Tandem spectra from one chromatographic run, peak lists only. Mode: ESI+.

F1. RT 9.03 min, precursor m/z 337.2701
TOP [>60%]:
337.2744
HIGH [25-60%]:
171.0387	334.8873	155.9744	335.1288	268.9957	82.9486	154.1564

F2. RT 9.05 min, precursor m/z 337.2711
TOP [>60%]:
335.2195
HIGH [25-60%]:
165.0970	90.9785	98.0971	184.8893	171.0525	109.1036	335.1876	135.0002	83.0493	200.9566	201.1196	335.1606

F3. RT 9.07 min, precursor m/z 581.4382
TOP [>60%]:
581.4411
MID [5-25%]:
578.6553	163.1463	410.7615	293.2973	444.1299	80.9520	139.1518	242.8473	336.9203	199.1644	218.9168	578.5338	217.1346

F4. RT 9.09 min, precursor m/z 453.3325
TOP [>60%]:
187.0344	453.3303
MID [5-25%]:
188.0366	402.7674	286.8049	216.9235	190.9012	206.0494	166.0558	226.9490	408.0005	282.8089	302.8175	319.0013

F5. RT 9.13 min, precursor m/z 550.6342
TOP [>60%]:
550.6284
MID [5-25%]:
298.3435	216.9213	158.9613	547.3656	548.3781
LOW [<5%]:
182.8815	299.3273	240.8532	385.9574	251.1307	515.2932	325.0233	265.2632

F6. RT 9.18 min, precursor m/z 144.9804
TOP [>60%]:
121.9661
HIGH [25-60%]:
144.9817
MID [5-25%]:
131.9614
LOW [<5%]:
122.9677	123.9626

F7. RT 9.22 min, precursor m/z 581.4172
TOP [>60%]:
581.4209
MID [5-25%]:
353.2126	578.6407	410.8454	354.2117	80.9508	243.9448	320.8660	190.9002
LOW [<5%]:
171.1196	306.8999	308.9538	514.7891	107.9583

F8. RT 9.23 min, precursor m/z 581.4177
TOP [>60%]:
581.4182
MID [5-25%]:
353.2048	578.5193	579.5306	80.9500	310.8359
LOW [<5%]:
451.2368	302.8241	344.7600	578.6898	579.3594	579.6560	129.0671	354.2099

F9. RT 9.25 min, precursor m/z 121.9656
TOP [>60%]:
121.9669
LOW [<5%]:
121.0662	122.0554

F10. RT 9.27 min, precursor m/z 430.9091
TOP [>60%]:
226.9490
HIGH [25-60%]:
90.9771	429.3695	158.9597
MID [5-25%]:
429.3150	184.8876	165.0857	188.0965	95.0876	260.9439	415.2589	275.1933	365.0047	200.1141

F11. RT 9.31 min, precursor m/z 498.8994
TOP [>60%]:
226.9482
HIGH [25-60%]:
158.9654
MID [5-25%]:
284.8157	158.9337	362.9362	285.8151	90.9823	162.9984	213.0147	327.9459	496.2786	496.8354	80.9477	227.9513

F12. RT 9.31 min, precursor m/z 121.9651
TOP [>60%]:
121.9664
MID [5-25%]:
110.0168	95.0585

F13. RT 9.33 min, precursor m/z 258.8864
TOP [>60%]:
90.9775
MID [5-25%]:
257.2626	90.9512	166.0252	208.9039	108.9774	241.0858	257.0977
LOW [<5%]:
85.1038

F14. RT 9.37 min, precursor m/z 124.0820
TOP [>60%]:
83.0584
HIGH [25-60%]:
83.0433	107.0622

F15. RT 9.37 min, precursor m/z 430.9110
TOP [>60%]:
226.9508
MID [5-25%]:
429.2862	184.8878	158.9597	429.3172	294.9384	90.9729	315.8751	165.0901	429.3684	80.9501	412.9881	428.3176	205.1852

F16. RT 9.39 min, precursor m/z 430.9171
TOP [>60%]:
226.9507
HIGH [25-60%]:
429.3225
MID [5-25%]:
158.9617	428.3084	90.9783	429.2824	429.2589	290.7705	138.0621	125.0599	321.1810	184.8875	252.8604	264.0240

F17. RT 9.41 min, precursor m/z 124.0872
TOP [>60%]:
124.0864
LOW [<5%]:
83.0595

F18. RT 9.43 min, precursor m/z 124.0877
TOP [>60%]:
124.0865
LOW [<5%]:
83.0611

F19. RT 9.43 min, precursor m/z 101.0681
TOP [>60%]:
84.0498
HIGH [25-60%]:
84.0938

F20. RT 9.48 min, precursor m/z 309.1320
TOP [>60%]:
309.1297
MID [5-25%]:
90.9758	82.0317	231.2240	207.2077	140.0706	293.1394	251.0204

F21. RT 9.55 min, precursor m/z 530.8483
TOP [>60%]:
226.9487
HIGH [25-60%]:
158.9653	90.9810
MID [5-25%]:
449.3040	450.0105	242.2837	342.9933	284.8105	192.8732	460.2148	487.8040	259.1302	395.1078	507.0217

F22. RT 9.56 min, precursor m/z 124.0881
TOP [>60%]:
124.0866
LOW [<5%]:
83.0619	84.0469	107.0633	85.0774

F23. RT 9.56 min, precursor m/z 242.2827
TOP [>60%]:
242.2804
MID [5-25%]:
85.1028	128.9520	84.9444	184.0695
LOW [<5%]:
113.0974	226.2114

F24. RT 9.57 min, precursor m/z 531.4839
TOP [>60%]:
531.4874	226.9509
MID [5-25%]:
90.9790	158.9632	226.9200	529.5476	175.1390	190.9736	106.9687	488.7953	259.1554
LOW [<5%]:
529.4077	284.8024	465.2108

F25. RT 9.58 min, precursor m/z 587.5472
TOP [>60%]:
587.5490
MID [5-25%]:
584.4175	226.9501	352.8029	585.0833	431.2675	359.2207	324.9377	157.1244	352.9114	235.0513	253.1063	134.0961	158.9600

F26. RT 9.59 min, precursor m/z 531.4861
TOP [>60%]:
531.4841
HIGH [25-60%]:
226.9502
MID [5-25%]:
158.9628	90.9761
LOW [<5%]:
256.9618	425.2123	206.8922	92.9802	362.9203	268.9584	184.8942	192.9427	140.0659	529.2693

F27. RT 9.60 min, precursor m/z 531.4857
TOP [>60%]:
531.4854	226.9495
MID [5-25%]:
90.9783	158.9630
LOW [<5%]:
148.9848	460.3098

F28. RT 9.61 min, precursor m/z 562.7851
TOP [>60%]:
226.9491
HIGH [25-60%]:
559.5183	158.9629	560.5198
MID [5-25%]:
90.9787	327.8723	362.9237	559.8358	326.8852	282.2973	391.9995	91.9824	560.3700	352.8043

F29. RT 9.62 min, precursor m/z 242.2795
TOP [>60%]:
85.1033
HIGH [25-60%]:
90.9745	192.9425	175.0233	200.1202	107.9691	179.9803
MID [5-25%]:
117.9773	129.0697	86.1021	184.8903	83.0889

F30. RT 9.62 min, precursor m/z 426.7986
TOP [>60%]:
90.9768
MID [5-25%]:
226.9458	258.8910	190.9044	177.1676	188.9008	158.9650	151.0356	386.9876	425.2148	208.8982	424.4775	303.0089	124.0872

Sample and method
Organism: Homo sapiens
Acquired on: impact
Sample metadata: material: feces; clinical group: healthy; method: C18 reverse phase, ESI positive, Maxis Impact HD; time: day 24; extract: ethanol-water (9:1)
Project: Malawi Legume Study
Accession: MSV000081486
